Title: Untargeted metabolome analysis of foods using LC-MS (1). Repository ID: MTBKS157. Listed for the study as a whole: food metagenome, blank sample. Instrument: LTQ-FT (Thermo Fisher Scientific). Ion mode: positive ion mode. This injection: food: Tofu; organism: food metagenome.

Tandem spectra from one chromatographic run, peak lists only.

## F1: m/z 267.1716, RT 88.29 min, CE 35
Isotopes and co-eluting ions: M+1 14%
strong (>30%): 210.934
medium (5-30%): 98.963 154.890
weak (<5%): 249.223

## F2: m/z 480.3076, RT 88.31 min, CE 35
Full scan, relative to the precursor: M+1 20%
strong (>30%): 463.208
medium (5-30%): 462.481
weak (<5%): 266.200 350.803 407.165 420.201

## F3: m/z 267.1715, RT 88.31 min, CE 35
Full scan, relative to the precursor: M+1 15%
strong (>30%): 210.975
medium (5-30%): 154.822
weak (<5%): 98.936 249.252

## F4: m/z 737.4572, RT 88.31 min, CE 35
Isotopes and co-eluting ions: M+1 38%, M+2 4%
strong (>30%): 296.704 370.446 461.510 577.470 581.409 649.892 677.590 719.443
medium (5-30%): 565.483 596.317 597.288 634.758 688.355

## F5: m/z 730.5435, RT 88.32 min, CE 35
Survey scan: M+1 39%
strong (>30%): 423.325 463.417 527.500 545.406 645.445
medium (5-30%): 351.185 369.115 445.495 505.427 529.498 563.377 627.531 663.463 712.301

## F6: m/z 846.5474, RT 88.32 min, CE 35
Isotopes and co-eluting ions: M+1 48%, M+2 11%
strong (>30%): 688.305 689.413 728.532 810.452 811.586 828.529 829.464
medium (5-30%): 457.535 557.536 587.031 606.493 715.436 729.494 792.485

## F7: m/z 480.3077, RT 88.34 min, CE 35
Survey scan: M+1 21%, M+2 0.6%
strong (>30%): 340.346 463.249
medium (5-30%): 420.153 462.523
weak (<5%): 155.044 241.240 251.255 256.048 309.022 419.173 472.120

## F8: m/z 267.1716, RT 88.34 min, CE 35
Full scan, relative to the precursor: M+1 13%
strong (>30%): 154.854 210.988
medium (5-30%): 98.926
weak (<5%): 249.170

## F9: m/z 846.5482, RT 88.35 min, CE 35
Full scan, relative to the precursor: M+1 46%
strong (>30%): 688.393 689.421 728.463 729.453 810.491 811.493 828.389 829.441
medium (5-30%): 566.536 690.545 746.589 747.398 792.422 793.459

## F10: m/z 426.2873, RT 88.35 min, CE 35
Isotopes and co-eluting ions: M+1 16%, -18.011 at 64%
strong (>30%): 391.256 408.077 409.254
medium (5-30%): 122.968 213.178 251.196 272.308 323.130 352.017 366.716 372.422 390.312 394.873 417.383

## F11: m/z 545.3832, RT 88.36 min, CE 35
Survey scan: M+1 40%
strong (>30%): 527.428
medium (5-30%): 277.321 355.357 429.408 453.454 471.532
weak (<5%): 195.212 265.089 297.175 379.355 391.446 417.493 501.601 528.382

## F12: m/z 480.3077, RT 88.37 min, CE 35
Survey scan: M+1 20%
strong (>30%): 340.404 463.246
medium (5-30%): 339.379 419.688 462.419
weak (<5%): 377.246 420.408 464.184
